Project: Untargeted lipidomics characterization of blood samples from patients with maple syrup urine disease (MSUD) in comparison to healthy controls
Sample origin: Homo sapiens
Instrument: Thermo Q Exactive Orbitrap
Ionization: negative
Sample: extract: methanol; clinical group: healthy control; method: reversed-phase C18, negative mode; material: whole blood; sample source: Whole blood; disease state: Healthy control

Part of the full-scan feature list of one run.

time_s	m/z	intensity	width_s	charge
149	537.4888	2.0e5	3	1
149	787.4748	1.3e5	7	-
149	852.5033	8.9e4	19	1
149	602.3820	5.6e4	3	-
149	656.3936	3.6e4	3	-
150	379.2258	8.0e4	2	-
150	656.4748	8.0e4	8	-
150	349.2357	7.8e4	3	-
150	327.2540	7.7e4	5	-
150	821.5344	6.7e4	9	-
150	461.3306	5.7e4	4	-
150	299.2591	3.9e4	10	-
150	299.1494	3.8e4	19	-
150	616.3982	3.7e4	4	-
150	150.0006	3.4e4	6	-
150	548.3354	1.8e5	4	-
150	449.3636	1.5e5	12	1
150	827.4915	1.4e5	15	-
150	848.5270	1.0e5	12	-
150	814.4880	9.5e4	13	-
150	493.3897	8.7e4	10	-
150	136.8903	8.5e4	24	-
150	936.5502	6.3e4	6	-
150	425.1855	5.9e4	10	-
150	359.2806	5.7e4	16	-
150	798.4558	5.4e4	10	-
150	650.4041	5.0e4	3	-
150	633.1757	3.7e4	8	-
151	551.3591	1.9e5	3	-
151	634.3727	1.6e5	4	-
151	762.4934	1.5e5	12	1
151	912.5613	1.0e5	12	1
151	722.4614	7.4e4	3	-
151	758.4619	5.3e4	7	-
151	309.1741	3.7e4	27	-
152	594.3779	1.7e5	3	-
152	596.3941	1.4e5	3	-
152	313.0785	1.2e5	6	-
152	931.5196	9.8e4	13	-
152	552.4630	9.5e4	3	-
152	928.5559	7.2e4	18	-
152	224.0272	5.6e4	3	-
152	489.2447	4.7e4	4	-
153	1103.5968	1.7e5	3	-
153	505.3359	1.6e5	3	-
153	935.5451	1.3e5	8	-
153	872.5291	1.2e5	17	1
153	199.1332	6.9e4	70	-
153	594.4143	6.7e4	3	-
153	250.1446	6.6e4	4	-
153	411.3480	6.0e4	9	-
153	1105.6072	5.8e4	3	-
153	532.3408	4.6e4	8	-
153	901.6646	4.4e4	4	-
153	748.4787	4.3e4	5	-
153	523.4365	3.8e4	8	-
153	155.0701	2.7e4	4	-
153	415.3067	2.4e5	4	1
153	775.5615	2.3e5	4	1
153	854.5193	2.2e5	16	1
153	605.4059	1.8e5	3	-
153	622.4093	1.1e5	3	-
153	546.3180	1.1e5	3	-
153	475.3791	1.0e5	6	-
153	576.3669	7.0e4	8	-
153	490.2520	6.5e4	6	2
153	620.3935	4.8e4	6	-
153	658.4089	3.9e4	3	-
154	761.5456	2.2e5	3	-
154	736.4779	2.0e5	3	1
154	773.5457	1.7e5	3	-
154	880.4970	1.5e5	11	1
154	771.4788	1.4e5	7	1
154	599.5443	1.3e5	4	-
154	760.4774	5.5e4	16	-
154	696.4237	5.1e4	3	-
154	453.3953	4.1e4	6	-
154	946.5662	3.1e4	5	-
155	727.4557	1.4e5	8	1
155	495.3695	1.1e5	4	-
155	521.4210	1.1e5	12	1
155	634.4093	1.0e5	6	1
155	917.6601	8.7e4	7	1
155	535.3407	4.7e4	3	-
155	347.2803	4.3e4	5	-
155	495.4056	2.6e5	5	1
155	636.3884	1.7e5	3	-
155	658.4905	1.6e5	6	1
155	360.1930	1.5e5	3	-
155	282.2438	1.2e5	3	-
155	646.4095	1.2e5	6	1
155	701.4408	7.7e4	7	1
155	674.4408	5.6e4	5	-
156	433.3322	2.3e5	3	-
156	893.5403	2.2e5	4	1
156	811.4967	1.8e5	16	-
156	501.3952	1.7e5	7	1
156	467.2865	1.3e5	16	-
156	948.5824	1.0e5	7	1
156	764.5064	6.0e4	10	-
156	357.2803	5.1e4	4	-
156	782.4611	4.4e4	16	-
156	201.1125	4.0e4	41	-
156	403.3065	3.8e4	4	-
156	614.3831	2.5e4	3	-
157	1190.5848	1.5e5	3	1
157	652.4209	1.2e5	4	1
157	836.5080	1.1e5	15	1
157	1206.5790	7.9e4	3	-
157	381.3374	4.9e4	5	-
157	753.4701	4.8e4	9	-
157	617.4777	3.5e4	4	-
157	413.3061	1.5e5	4	-
157	592.3975	1.2e5	4	-
157	441.3949	1.0e5	3	-
157	766.4672	8.2e4	8	-
157	616.3986	6.9e4	5	-
157	239.0955	4.0e4	10	-
157	277.1841	3.6e4	6	-
157	153.0909	3.1e4	6	-
157	463.0115	3.1e4	7	-
157	213.0763	2.4e4	4	-
158	914.5765	2.1e5	16	-
158	838.4869	1.0e5	8	-
158	798.4928	8.9e4	12	-
158	808.4765	7.8e4	20	-
158	423.3845	7.3e4	4	-
158	742.4674	6.9e4	5	-
158	915.6433	5.2e4	4	-
158	519.3894	4.2e4	7	-
158	182.9876	3.6e4	29	-
158	878.5735	3.6e4	4	-
158	311.2956	3.2e4	5	-
159	576.4715	1.1e5	10	-
159	864.5015	9.9e4	10	-
159	242.1758	6.7e4	10	-
159	757.4861	5.2e4	4	-
160	930.5699	2.0e5	8	1
160	666.4357	1.9e5	3	-
160	491.3379	1.2e5	5	-
160	896.5659	9.5e4	7	1
160	873.6335	8.1e4	6	-
160	527.3952	6.2e4	4	-
160	409.3688	5.1e4	4	-
160	227.0921	4.4e4	31	-
160	569.4788	3.6e4	9	-
160	721.8999	1.7e5	3	-
160	630.4141	1.2e5	3	-
160	295.2064	1.1e5	3	-
160	915.5799	1.0e5	20	-
160	620.4288	8.0e4	4	-
160	459.2263	6.5e4	3	-
160	754.4692	6.1e4	11	-
160	183.1017	4.5e4	72	-
160	780.4839	4.4e4	6	-
160	309.1534	3.4e4	6	-
160	173.0808	3.2e4	9	-
161	397.3685	2.2e5	2	-
161	685.4454	2.1e5	5	1
161	381.2407	2.1e5	3	-
161	200.1330	1.9e5	3	-
161	589.4683	1.6e5	3	-
161	463.3453	1.6e5	3	1
161	539.5043	1.6e5	3	1
161	329.2694	1.5e5	3	-
161	1010.5675	1.4e5	3	1
161	351.2511	1.3e5	3	-
161	585.5476	1.3e5	3	-
161	379.2518	1.2e5	3	-
161	757.6562	1.2e5	3	-
161	425.2764	1.1e5	3	-
161	445.3712	1.1e5	3	-
161	758.6596	1.0e5	3	-
161	790.5226	1.0e5	12	1
161	435.3478	1.0e5	5	-
161	776.5086	9.2e4	4	-
161	792.4837	7.2e4	18	-
161	245.1028	6.6e4	13	-
161	477.3947	5.7e4	9	-
161	822.4933	4.9e4	4	-
161	273.1345	3.6e4	55	-
161	225.1857	3.5e4	6	-
161	155.0701	3.0e4	8	-
162	899.6499	1.5e5	7	1
162	1070.8000	9.3e4	3	-
162	774.4932	9.0e4	14	1
162	273.0978	7.1e4	22	-
162	241.1805	4.9e4	11	-
162	821.5166	4.2e4	13	-
162	904.5929	3.8e4	5	-
162	315.1813	3.0e4	11	-
163	917.5955	2.5e5	9	-
163	313.0784	2.3e5	4	-
163	755.4848	2.1e5	5	-
163	756.4847	2.0e5	11	1
163	711.4605	1.1e5	6	1
163	407.2656	7.2e4	26	-
163	564.3670	7.0e4	3	-
163	578.4872	6.4e4	21	-
163	297.0464	6.2e4	7	-
163	808.5138	4.8e4	8	-
163	468.2889	4.4e4	18	-
163	159.9777	3.7e4	22	-
163	160.9727	2.5e4	9	-
163	730.4678	1.7e5	6	-
163	529.4261	1.4e5	5	-
163	503.4110	1.3e5	10	1
163	803.5904	1.2e5	3	-
163	579.4999	1.1e5	5	1
163	641.5728	9.7e4	3	-
163	551.4688	7.5e4	9	-
163	750.4724	7.3e4	5	-
163	884.5670	5.0e4	4	-
163	327.1904	4.3e4	7	-
163	523.4363	3.7e4	5	-
164	758.4988	2.2e5	9	1
164	543.2593	1.8e5	2	-
164	784.5138	1.8e5	10	1
164	760.5143	1.5e5	6	1
164	786.5291	1.4e5	10	1
164	549.4527	1.4e5	12	1
164	810.5297	1.1e5	10	-
164	159.9745	1.0e5	39	-
164	403.2641	9.6e4	11	1
164	782.4982	9.3e4	10	1
164	820.5121	9.0e4	8	-
164	848.5099	8.5e4	4	1
164	726.4720	7.9e4	7	-
164	443.2424	7.6e4	6	-
164	812.5437	7.2e4	9	-
164	451.3797	5.9e4	13	-
164	257.1758	5.9e4	135	-
164	277.1842	5.6e4	4	-
164	725.5217	4.9e4	3	-
164	738.4737	4.7e4	9	-
164	777.4910	3.3e4	7	-
164	361.2779	2.5e4	3	-
165	492.3460	2.1e5	3	1
165	577.4840	1.5e5	16	-
165	555.4421	1.5e5	5	1
165	470.2610	9.2e4	7	-
165	887.6501	5.6e4	6	1
165	403.3064	5.0e4	4	-
165	505.4265	5.0e4	7	-
165	850.5242	2.5e5	7	1
165	901.5460	1.6e5	4	1
165	456.2391	9.6e4	5	2
165	899.5319	9.0e4	3	-
165	423.3844	6.3e4	8	-
165	227.1648	4.7e4	42	-
165	229.1442	3.2e4	34	-
166	1099.0440	1.3e5	3	-
166	383.3533	1.1e5	4	1
166	524.2765	9.8e4	4	-
166	468.2388	9.4e4	5	2
166	886.5815	4.8e4	11	-
166	211.1333	4.8e4	58	-
166	888.5975	3.8e4	8	-
166	461.3641	3.7e4	4	-
166	495.4420	3.6e4	3	-
166	217.1076	3.1e4	29	-
167	411.3845	2.2e5	3	-
167	898.5813	1.7e5	9	1
167	508.2815	1.6e5	2	-
167	578.3827	1.3e5	4	-
167	806.5516	1.2e5	6	1
167	335.2957	1.0e5	3	-
167	481.2468	6.7e4	4	-
167	417.3398	6.6e4	17	-
167	801.5781	4.6e4	5	-
167	212.1286	3.9e4	36	-
167	255.2189	3.7e4	18	-
167	199.0968	3.3e4	19	-
168	714.4743	1.7e5	8	-
168	376.2970	8.2e4	15	-
168	168.9883	7.4e4	64	-
168	479.3746	6.7e4	6	-
168	776.4870	6.0e4	9	-
168	187.0967	5.7e4	42	-
168	469.2458	5.4e4	6	-
168	169.0860	4.8e4	91	-
168	481.3023	3.9e4	11	-
168	173.1173	3.4e4	21	-
168	409.3690	3.3e4	6	-
168	157.0495	3.0e4	20	-
168	221.1211	2.6e4	14	-
168	532.4452	2.5e4	8	-
169	715.4948	1.8e5	5	1
169	535.4102	6.3e4	4	-
169	704.4874	3.9e4	4	-
169	924.5972	3.2e4	6	-
169	229.1078	2.9e4	17	-
169	879.5643	2.7e4	5	-
169	1127.0749	2.2e5	2	1
169	818.5537	2.0e5	11	1
169	940.4815	1.6e5	3	2
169	740.4881	1.2e5	15	1
169	880.5713	9.1e4	7	1
169	958.6006	7.1e4	6	1
169	553.3749	6.1e4	4	-
169	392.3089	4.4e4	13	-
169	702.4726	3.9e4	9	-
169	145.0858	3.1e4	18	-
169	301.1292	2.9e4	5	-
169	271.1187	2.9e4	16	-
169	927.6811	2.8e4	4	-
169	548.3722	2.8e4	3	-
169	219.0870	2.7e4	9	-
169	635.0734	2.0e5	2	-
169	1241.0517	1.4e5	2	1
169	694.4669	8.8e4	3	-
169	171.0652	6.0e4	4	-
169	1117.0451	4.8e4	2	-
169	747.5306	4.1e4	2	-
169	323.2956	3.9e4	5	-
169	737.4755	3.2e4	6	-
170	713.4768	1.6e5	6	-
170	1155.0700	1.4e5	5	1
170	1167.7013	1.2e5	3	1
170	596.3340	9.3e4	3	-
170	465.4312	8.7e4	3	-
170	739.4940	7.5e4	8	-
170	912.5591	4.5e4	6	-
170	1158.0441	3.5e4	3	-
170	926.6130	2.9e4	6	-
170	187.1331	2.6e4	14	-
170	287.1138	2.5e4	8	-
170	509.2610	2.1e4	6	-
171	778.5030	2.3e5	9	-
171	459.3483	1.8e5	3	-
171	555.4629	1.6e5	4	1
171	854.4986	1.0e5	2	1
171	457.2465	9.0e4	4	2
171	890.6133	5.9e4	4	1
171	820.5700	5.4e4	9	-
171	397.3685	5.1e4	3	-
171	788.4279	4.9e4	2	-
171	915.6806	2.5e4	4	-
171	165.0398	2.2e5	3	-
171	149.0084	9.4e4	4	-
171	531.4422	6.3e4	10	-
171	698.4765	5.4e4	5	-
171	173.0809	3.4e4	15	-
172	825.5489	2.2e5	12	-
172	904.6812	7.3e4	10	-
172	586.5317	5.1e4	16	-
172	241.1079	4.0e4	27	-
172	831.6241	3.7e4	3	-
172	437.3637	3.7e4	4	-
172	913.5623	3.3e4	4	-
172	940.5910	2.6e4	7	-
172	965.5161	1.8e5	4	1
172	828.5748	1.7e5	11	1
172	830.5010	1.1e5	3	1
172	771.5382	1.1e5	3	-
172	717.5096	9.9e4	5	1
172	1125.0971	4.9e4	3	-
172	620.4530	3.5e4	5	-
172	257.1393	2.7e4	17	-
172	870.5858	2.5e4	7	-
172	315.1452	2.2e4	10	-
173	752.4876	2.5e5	3	1
173	708.4832	2.0e5	4	1
173	562.3878	1.6e5	3	-
173	470.2542	1.1e5	4	2
173	1185.1173	8.7e4	3	1
173	387.3271	5.2e4	4	-
173	788.5454	4.3e4	12	-
173	814.5598	4.3e4	7	-
173	403.3430	3.4e4	4	-
173	734.5943	3.4e4	6	-
173	533.4579	2.8e4	6	-
173	611.3837	2.3e4	9	-
174	431.1395	1.2e5	3	-
174	846.5862	1.0e5	11	1
174	650.4772	9.1e4	3	-
174	205.1591	4.9e4	8	-
174	761.5480	4.2e4	7	-
174	813.5467	3.6e4	11	-
174	737.5685	3.4e4	4	-
174	905.6882	2.6e4	8	-
175	134.8933	2.3e5	9	-
175	859.6532	1.8e5	5	1
175	336.3274	1.7e5	3	-
175	929.6967	1.4e5	6	1
175	239.0958	5.8e4	21	-
175	816.5768	5.7e4	9	1
175	156.9799	4.4e4	39	-
175	129.0179	2.8e4	8	-
175	135.8934	2.6e4	4	-
175	139.0057	2.4e4	7	-
176	742.5035	2.0e5	13	1
176	806.4982	1.6e5	5	-
176	391.3061	1.5e5	15	-
176	881.5195	1.1e5	5	1
176	411.3845	3.9e4	3	-
176	840.5755	3.8e4	7	-
176	201.1125	3.6e4	21	-
176	842.5915	3.6e4	6	-
176	241.1443	2.8e4	19	-
